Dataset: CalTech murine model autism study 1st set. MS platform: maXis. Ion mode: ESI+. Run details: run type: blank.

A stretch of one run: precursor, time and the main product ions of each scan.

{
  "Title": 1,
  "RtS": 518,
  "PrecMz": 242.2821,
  "mz": [85.100, 95.060, 112.119, 121.100, 131.000, 155.072, 169.189, 200.967, 202.918, 207.210, 227.119, 230.996, 242.281],
  "intensity": [16, 9, 10, 9, 9, 8, 10, 7, 6, 9, 7, 6, 100]
}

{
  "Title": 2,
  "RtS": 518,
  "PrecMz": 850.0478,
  "mz": [109.104, 167.939, 171.013, 173.099, 247.934, 265.273, 282.002, 305.980, 320.020, 338.179, 341.026, 342.893, 350.863, 356.754, 365.216, 391.929, 451.953, 475.671, 525.507, 549.479, 563.947, 584.591, 592.059, 605.538, 628.517, 649.679, 651.530, 651.615, 675.987, 723.431, 764.976, 807.997, 808.799, 808.990, 846.167, 850.042],
  "intensity": [6, 6, 7, 9, 7, 5, 6, 17, 6, 7, 6, 7, 6, 5, 5, 6, 21, 4, 4, 5, 5, 5, 4, 5, 5, 4, 8, 7, 23, 6, 5, 100, 5, 6, 8, 30]
}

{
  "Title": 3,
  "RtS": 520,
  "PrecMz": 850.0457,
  "mz": [146.978, 176.998, 183.093, 242.960, 245.935, 248.079, 248.921, 264.268, 264.838, 283.996, 362.120, 426.329, 460.748, 484.740, 503.075, 506.485, 507.508, 508.238, 521.522, 523.059, 550.493, 617.681, 623.160, 655.973, 676.507, 719.425, 723.497, 742.850, 790.930, 807.997, 809.000, 813.451, 819.443, 846.519, 846.671, 850.038],
  "intensity": [9, 12, 7, 7, 9, 8, 6, 8, 11, 8, 11, 8, 6, 6, 8, 7, 6, 8, 7, 9, 7, 6, 7, 8, 11, 8, 10, 10, 11, 100, 19, 10, 7, 8, 9, 62]
}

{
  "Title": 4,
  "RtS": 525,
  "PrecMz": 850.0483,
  "mz": [86.099, 104.107, 182.971, 216.087, 219.090, 245.930, 248.926, 269.012, 305.977, 313.291, 402.062, 451.956, 543.961, 546.635, 548.279, 550.478, 566.123, 577.537, 644.987, 675.984, 677.012, 677.975, 695.988, 709.567, 795.706, 807.896, 808.007, 808.994, 809.037, 833.489, 842.990, 846.583, 847.012, 847.106, 847.706, 850.052],
  "intensity": [13, 14, 9, 11, 10, 10, 10, 14, 10, 16, 10, 14, 25, 10, 10, 9, 10, 10, 10, 29, 11, 9, 10, 9, 10, 13, 100, 15, 18, 10, 13, 9, 11, 15, 13, 43]
}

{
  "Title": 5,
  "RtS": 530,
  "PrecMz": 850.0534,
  "mz": [131.084, 142.946, 184.070, 201.165, 223.101, 226.226, 245.938, 294.884, 298.011, 303.987, 332.923, 359.948, 450.305, 471.967, 476.317, 479.989, 504.351, 515.927, 517.722, 543.950, 566.954, 576.236, 580.524, 583.976, 623.878, 675.987, 709.997, 735.571, 754.014, 805.482, 807.993, 808.984, 847.363, 847.627, 848.516, 850.052],
  "intensity": [7, 6, 7, 8, 6, 8, 12, 5, 7, 7, 6, 5, 6, 6, 6, 7, 5, 7, 9, 6, 5, 6, 6, 6, 8, 13, 11, 6, 5, 6, 100, 8, 7, 6, 9, 58]
}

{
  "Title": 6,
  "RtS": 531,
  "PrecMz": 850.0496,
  "mz": [153.852, 173.991, 224.083, 266.924, 275.921, 280.299, 284.000, 284.282, 293.986, 305.976, 308.877, 407.333, 431.941, 440.069, 450.291, 455.251, 476.683, 493.978, 499.066, 548.511, 563.965, 593.516, 598.279, 599.457, 605.835, 671.858, 675.971, 800.833, 807.996, 808.980, 826.368, 838.868, 846.598, 846.701, 847.597, 850.047],
  "intensity": [12, 6, 8, 6, 7, 7, 10, 8, 6, 12, 9, 9, 5, 5, 5, 5, 6, 6, 5, 9, 8, 8, 9, 6, 6, 6, 13, 6, 100, 12, 6, 6, 8, 6, 7, 43]
}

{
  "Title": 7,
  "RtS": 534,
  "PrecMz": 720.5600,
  "mz": [123.999, 124.996, 135.002, 139.071, 149.132, 158.989, 160.002, 184.072, 185.076, 186.078, 225.946, 237.218, 265.253, 280.259, 281.282, 282.283, 291.764, 308.861, 309.003, 347.135, 468.685, 537.448, 546.690, 550.498, 577.522, 578.518, 579.534, 592.019, 633.052, 635.625, 635.728, 679.633, 681.879, 717.405, 718.543, 720.555],
  "intensity": [2, 2, 2, 3, 3, 4, 2, 100, 5, 3, 2, 5, 2, 2, 2, 3, 2, 1, 2, 1, 2, 2, 2, 2, 32, 13, 5, 2, 2, 3, 3, 2, 2, 3, 4, 41]
}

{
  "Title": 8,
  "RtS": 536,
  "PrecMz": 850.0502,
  "mz": [121.102, 204.894, 219.967, 237.967, 249.994, 266.825, 284.999, 292.921, 305.982, 319.931, 346.947, 357.955, 399.909, 428.770, 471.949, 475.816, 482.009, 504.362, 507.201, 563.951, 591.892, 597.501, 604.813, 655.969, 664.711, 675.990, 790.473, 796.976, 808.001, 808.875, 809.002, 809.997, 821.433, 847.140, 848.538, 850.044],
  "intensity": [10, 7, 6, 8, 10, 7, 7, 6, 12, 11, 8, 6, 8, 9, 8, 7, 8, 11, 7, 7, 6, 10, 9, 9, 6, 22, 10, 8, 100, 7, 13, 9, 7, 7, 11, 54]
}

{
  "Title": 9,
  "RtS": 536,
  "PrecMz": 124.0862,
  "mz": [106.028, 124.085],
  "intensity": [5, 100]
}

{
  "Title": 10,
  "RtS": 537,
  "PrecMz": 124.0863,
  "mz": [123.053, 124.034, 124.057, 124.087, 124.131],
  "intensity": [10, 3, 4, 100, 5]
}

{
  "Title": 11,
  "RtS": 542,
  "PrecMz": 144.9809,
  "mz": [103.047, 117.961, 121.964, 126.974, 131.954, 134.014, 135.967, 144.982],
  "intensity": [7, 5, 48, 7, 19, 11, 6, 100]
}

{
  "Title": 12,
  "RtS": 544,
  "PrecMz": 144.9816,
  "mz": [116.970, 121.964, 123.949, 123.964, 131.961, 135.968, 144.981],
  "intensity": [17, 100, 7, 13, 25, 13, 30]
}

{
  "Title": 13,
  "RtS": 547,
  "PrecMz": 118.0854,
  "mz": [94.943, 118.086],
  "intensity": [6, 100]
}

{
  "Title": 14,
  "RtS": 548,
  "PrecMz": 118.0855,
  "mz": [94.945, 118.085],
  "intensity": [5, 100]
}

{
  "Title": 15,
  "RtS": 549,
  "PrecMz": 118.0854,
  "mz": [76.933, 118.085],
  "intensity": [15, 100]
}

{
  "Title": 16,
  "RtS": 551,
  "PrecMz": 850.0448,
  "mz": [119.084, 145.045, 175.991, 184.070, 185.077, 223.094, 264.930, 287.271, 297.929, 321.923, 323.151, 425.798, 431.947, 450.185, 451.929, 458.723, 464.217, 472.943, 489.667, 501.011, 513.209, 520.504, 523.792, 563.513, 563.959, 564.950, 638.348, 652.545, 663.543, 675.980, 687.517, 731.587, 807.999, 808.987, 846.702, 850.048],
  "intensity": [6, 9, 9, 10, 8, 7, 9, 7, 6, 6, 6, 12, 6, 12, 8, 8, 7, 6, 6, 6, 6, 8, 6, 6, 7, 6, 7, 6, 6, 9, 7, 7, 100, 21, 12, 42]
}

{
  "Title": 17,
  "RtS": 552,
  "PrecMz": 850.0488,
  "mz": [80.944, 87.042, 89.055, 146.980, 161.094, 212.911, 220.891, 245.936, 248.917, 259.059, 268.001, 294.990, 305.977, 322.015, 326.978, 359.948, 387.756, 446.069, 451.936, 471.963, 528.337, 543.954, 565.251, 577.541, 589.394, 628.306, 629.190, 652.553, 675.985, 754.511, 798.669, 807.862, 808.001, 809.004, 847.713, 850.051],
  "intensity": [9, 8, 10, 7, 9, 7, 7, 10, 8, 7, 7, 8, 8, 7, 8, 7, 13, 7, 8, 7, 8, 11, 9, 12, 11, 10, 8, 13, 9, 13, 7, 7, 100, 25, 13, 56]
}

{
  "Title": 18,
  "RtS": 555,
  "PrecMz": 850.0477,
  "mz": [127.150, 151.077, 184.063, 229.929, 243.151, 284.971, 305.971, 317.935, 350.964, 386.022, 386.286, 426.693, 453.238, 513.971, 543.968, 552.787, 563.936, 563.964, 588.570, 600.468, 604.929, 655.980, 656.980, 675.992, 680.568, 692.499, 737.494, 747.937, 748.496, 761.685, 763.479, 807.997, 808.331, 809.007, 846.496, 850.049],
  "intensity": [10, 6, 8, 11, 7, 6, 10, 6, 9, 6, 5, 9, 7, 5, 7, 5, 5, 5, 10, 6, 5, 5, 5, 11, 6, 6, 5, 8, 7, 6, 7, 100, 7, 17, 6, 45]
}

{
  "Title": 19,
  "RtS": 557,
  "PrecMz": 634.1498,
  "mz": [159.083, 167.057, 208.063, 223.062, 227.034, 233.899, 251.086, 251.985, 274.095, 283.026, 284.020, 287.004, 299.062, 302.046, 313.123, 314.152, 340.040, 356.916, 361.036, 373.106, 375.075, 393.213, 432.096, 448.134, 457.291, 466.846, 521.215, 567.605, 572.628, 576.955, 585.642, 586.391, 586.641, 631.413, 632.425, 634.150],
  "intensity": [14, 13, 18, 23, 7, 14, 10, 11, 10, 11, 14, 11, 14, 13, 11, 10, 12, 10, 6, 12, 11, 11, 8, 14, 9, 9, 7, 18, 7, 6, 10, 12, 9, 28, 7, 100]
}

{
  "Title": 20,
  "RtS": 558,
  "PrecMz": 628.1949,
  "mz": [80.944, 167.057, 189.160, 193.038, 210.004, 223.009, 223.063, 224.063, 225.021, 245.095, 281.050, 285.012, 291.949, 297.084, 299.059, 346.952, 355.069, 356.076, 358.068, 359.007, 359.038, 371.098, 372.087, 372.113, 373.076, 379.796, 409.792, 425.045, 445.114, 447.786, 459.137, 490.761, 521.678, 578.719, 625.393, 625.441],
  "intensity": [9, 19, 9, 9, 10, 13, 25, 13, 9, 8, 13, 22, 12, 20, 44, 10, 81, 9, 14, 10, 26, 100, 13, 13, 13, 9, 10, 9, 13, 9, 10, 8, 9, 10, 14, 10]
}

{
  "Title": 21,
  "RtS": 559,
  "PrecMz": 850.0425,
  "mz": [184.076, 185.132, 216.020, 220.962, 237.947, 267.998, 271.931, 306.979, 366.142, 376.697, 376.913, 389.982, 426.392, 440.986, 450.298, 451.962, 465.199, 477.303, 506.495, 507.498, 547.634, 569.234, 573.246, 648.312, 675.971, 709.766, 737.631, 765.529, 807.918, 807.999, 808.724, 808.993, 810.006, 834.457, 846.197, 850.041],
  "intensity": [16, 9, 7, 7, 9, 10, 8, 13, 7, 6, 7, 7, 7, 8, 7, 9, 8, 7, 9, 7, 7, 8, 7, 7, 9, 7, 6, 6, 11, 100, 10, 18, 7, 7, 7, 28]
}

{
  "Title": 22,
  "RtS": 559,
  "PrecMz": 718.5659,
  "mz": [95.083, 117.914, 125.002, 184.074, 185.083, 186.077, 226.036, 241.032, 245.114, 247.218, 264.276, 267.262, 282.118, 301.166, 426.159, 464.901, 515.055, 534.437, 534.925, 536.046, 577.428, 577.521, 578.230, 578.474, 578.526, 579.532, 580.556, 601.518, 617.349, 620.748, 628.840, 631.792, 693.059, 715.543, 716.558, 718.571],
  "intensity": [1, 2, 1, 100, 1, 2, 1, 1, 2, 2, 1, 1, 1, 2, 1, 1, 1, 2, 2, 1, 2, 17, 1, 1, 8, 2, 1, 1, 2, 1, 2, 1, 1, 2, 2, 22]
}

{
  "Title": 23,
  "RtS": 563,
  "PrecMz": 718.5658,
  "mz": [86.096, 104.107, 109.097, 125.000, 131.092, 166.063, 179.178, 184.028, 184.073, 185.078, 186.082, 239.229, 282.271, 282.836, 308.289, 311.716, 315.167, 341.304, 367.004, 369.730, 373.085, 387.906, 478.329, 479.110, 482.701, 521.724, 534.019, 549.511, 555.787, 572.787, 577.521, 578.517, 655.010, 700.350, 716.560, 718.570],
  "intensity": [7, 2, 2, 8, 2, 1, 2, 3, 100, 7, 2, 1, 2, 1, 3, 2, 2, 2, 2, 1, 1, 2, 1, 1, 1, 1, 1, 1, 1, 1, 15, 8, 2, 1, 1, 25]
}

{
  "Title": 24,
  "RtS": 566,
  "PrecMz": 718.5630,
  "mz": [124.998, 184.041, 184.073, 185.077, 213.762, 284.167, 308.291, 314.277, 339.289, 349.064, 358.872, 364.792, 380.020, 421.180, 493.800, 554.528, 566.652, 575.348, 577.520, 578.422, 578.528, 579.526, 633.565, 640.415, 679.253, 682.678, 715.452],
  "intensity": [3, 2, 100, 3, 2, 1, 1, 2, 2, 1, 2, 1, 1, 1, 1, 2, 2, 1, 16, 1, 7, 2, 1, 2, 1, 2, 2]
}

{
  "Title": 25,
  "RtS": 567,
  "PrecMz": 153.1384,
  "mz": [125.087, 153.139],
  "intensity": [11, 100]
}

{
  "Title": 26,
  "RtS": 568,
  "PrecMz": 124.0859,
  "mz": [107.012, 107.063, 113.021, 115.966, 124.085],
  "intensity": [5, 7, 4, 5, 100]
}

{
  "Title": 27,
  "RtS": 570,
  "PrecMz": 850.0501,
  "mz": [105.110, 184.880, 215.027, 220.890, 225.940, 245.011, 284.806, 306.292, 330.963, 344.177, 365.845, 386.031, 431.950, 444.101, 449.902, 479.978, 521.510, 563.966, 582.977, 590.271, 655.965, 656.982, 658.678, 663.533, 730.538, 758.567, 770.549, 781.563, 781.983, 807.949, 808.003, 808.998, 846.594, 846.693, 848.423, 850.054],
  "intensity": [7, 8, 10, 7, 9, 10, 11, 14, 8, 8, 12, 8, 16, 7, 12, 7, 7, 16, 8, 10, 10, 7, 7, 9, 8, 15, 7, 8, 8, 13, 100, 15, 8, 8, 11, 41]
}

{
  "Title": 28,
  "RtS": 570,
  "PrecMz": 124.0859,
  "mz": [115.965, 124.085],
  "intensity": [5, 100]
}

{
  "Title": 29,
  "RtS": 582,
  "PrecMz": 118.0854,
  "mz": [116.971, 117.070, 117.961, 117.981, 118.084],
  "intensity": [23, 5, 10, 5, 100]
}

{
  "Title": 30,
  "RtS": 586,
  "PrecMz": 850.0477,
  "mz": [86.097, 184.070, 210.946, 225.927, 234.963, 267.997, 281.999, 283.998, 299.250, 305.980, 317.938, 320.909, 322.012, 375.154, 478.333, 504.352, 533.307, 543.968, 551.503, 651.500, 651.536, 674.340, 697.481, 719.454, 720.802, 735.579, 756.542, 807.031, 807.951, 808.007, 815.251, 816.511, 834.496, 846.532, 847.440, 850.056],
  "intensity": [11, 18, 9, 8, 8, 17, 9, 18, 8, 40, 8, 9, 21, 10, 19, 18, 10, 13, 38, 10, 10, 10, 12, 9, 10, 11, 17, 8, 13, 100, 10, 8, 26, 13, 10, 59]
}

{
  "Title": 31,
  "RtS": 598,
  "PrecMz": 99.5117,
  "mz": [88.003, 97.009],
  "intensity": [100, 39]
}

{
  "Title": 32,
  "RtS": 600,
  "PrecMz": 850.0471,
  "mz": [161.078, 183.952, 184.072, 185.076, 187.114, 245.935, 281.983, 288.004, 294.018, 305.978, 328.972, 407.291, 431.945, 478.327, 479.332, 479.997, 505.351, 512.945, 515.994, 543.970, 551.502, 574.424, 655.978, 675.956, 757.546, 782.553, 782.615, 783.568, 808.001, 809.025, 834.494, 835.489, 835.568, 838.537, 848.540, 850.055],
  "intensity": [10, 9, 26, 13, 10, 9, 9, 9, 11, 43, 11, 12, 10, 17, 21, 10, 19, 10, 14, 9, 15, 9, 9, 9, 12, 12, 9, 9, 100, 17, 30, 11, 9, 14, 12, 70]
}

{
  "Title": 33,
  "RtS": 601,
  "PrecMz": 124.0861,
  "mz": [123.036, 123.054, 123.094, 123.964, 124.039, 124.086],
  "intensity": [3, 3, 29, 9, 4, 100]
}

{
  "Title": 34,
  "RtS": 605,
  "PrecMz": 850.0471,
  "mz": [87.045, 146.982, 155.179, 184.073, 203.020, 208.933, 229.924, 246.910, 256.964, 265.984, 270.020, 284.000, 285.000, 332.919, 339.944, 365.154, 445.260, 478.329, 529.079, 543.967, 549.195, 551.508, 553.503, 651.528, 675.990, 708.094, 723.512, 761.589, 782.559, 783.563, 784.576, 808.004, 808.996, 810.015, 834.491, 850.051],
  "intensity": [6, 7, 12, 15, 7, 6, 6, 14, 7, 10, 15, 29, 8, 6, 6, 5, 6, 11, 9, 13, 6, 10, 6, 10, 6, 6, 7, 10, 20, 6, 12, 100, 11, 15, 16, 37]
}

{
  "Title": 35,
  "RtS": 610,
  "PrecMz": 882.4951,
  "mz": [151.148, 157.099, 184.072, 199.094, 243.210, 283.995, 303.990, 305.978, 306.980, 307.987, 339.293, 398.300, 419.272, 465.239, 478.359, 567.337, 587.500, 625.528, 626.512, 627.411, 627.532, 627.572, 628.525, 655.566, 657.420, 699.541, 700.532, 708.441, 756.569, 757.557, 782.558, 861.514, 863.499, 878.820, 879.631, 882.490],
  "intensity": [7, 8, 25, 6, 6, 7, 12, 100, 36, 6, 5, 9, 6, 7, 7, 8, 7, 33, 8, 7, 19, 17, 7, 9, 6, 6, 5, 6, 8, 7, 6, 13, 6, 7, 6, 81]
}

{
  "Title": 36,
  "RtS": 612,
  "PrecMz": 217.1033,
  "mz": [136.951, 169.953, 215.151, 217.105],
  "intensity": [9, 10, 8, 100]
}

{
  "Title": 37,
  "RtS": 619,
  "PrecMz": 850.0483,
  "mz": [102.052, 146.979, 152.932, 163.014, 184.071, 185.078, 210.916, 226.976, 262.945, 265.956, 275.922, 279.956, 286.020, 293.969, 303.987, 317.929, 361.938, 431.181, 476.268, 478.322, 479.327, 505.331, 538.576, 543.954, 562.942, 563.397, 591.268, 655.975, 675.988, 696.987, 724.506, 760.576, 782.585, 808.003, 809.000, 850.040],
  "intensity": [6, 7, 9, 7, 12, 9, 10, 6, 6, 5, 7, 5, 7, 10, 6, 6, 8, 6, 8, 11, 6, 10, 7, 7, 5, 7, 5, 6, 10, 6, 7, 5, 9, 100, 15, 28]
}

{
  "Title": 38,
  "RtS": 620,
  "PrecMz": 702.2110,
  "mz": [149.047, 184.071, 207.034, 223.063, 224.067, 225.041, 267.000, 281.055, 285.010, 297.078, 299.063, 300.060, 313.270, 341.025, 355.065, 356.068, 357.039, 358.018, 359.031, 360.026, 364.265, 371.101, 372.102, 373.100, 374.100, 390.276, 429.090, 430.092, 445.117, 446.119, 563.538, 564.537, 667.182, 698.458, 698.956, 702.206],
  "intensity": [10, 100, 14, 67, 26, 49, 17, 36, 51, 20, 78, 12, 12, 11, 64, 25, 10, 10, 41, 13, 11, 97, 49, 26, 12, 11, 30, 17, 57, 21, 13, 20, 16, 15, 33, 22]
}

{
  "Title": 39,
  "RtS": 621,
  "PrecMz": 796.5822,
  "mz": [87.045, 91.054, 151.136, 161.127, 181.093, 184.073, 208.163, 208.911, 240.100, 269.013, 341.301, 481.340, 629.563, 653.550, 654.520, 655.566, 656.568, 657.569, 657.613, 658.616, 663.446, 677.528, 704.393, 735.771, 739.495, 741.449, 742.578, 757.562, 792.556, 793.475, 793.504, 793.548, 794.495, 794.556, 794.621, 796.591],
  "intensity": [7, 13, 7, 8, 10, 71, 7, 13, 7, 9, 13, 6, 7, 19, 11, 100, 32, 13, 6, 10, 6, 7, 8, 7, 10, 7, 8, 9, 14, 9, 10, 7, 24, 13, 6, 50]
}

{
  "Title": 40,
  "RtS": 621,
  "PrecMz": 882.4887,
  "mz": [86.097, 87.047, 137.092, 137.134, 148.083, 184.072, 205.895, 230.902, 261.031, 264.927, 283.020, 303.981, 305.979, 306.950, 306.980, 307.978, 379.144, 415.209, 504.354, 559.245, 577.509, 603.530, 621.494, 622.490, 625.517, 627.495, 627.538, 699.540, 701.563, 760.568, 782.556, 794.480, 861.559, 862.498, 880.496, 882.493],
  "intensity": [6, 7, 7, 5, 6, 11, 5, 5, 5, 5, 27, 16, 100, 6, 16, 8, 5, 5, 10, 5, 5, 8, 7, 5, 17, 10, 22, 7, 7, 6, 10, 7, 11, 7, 13, 74]
}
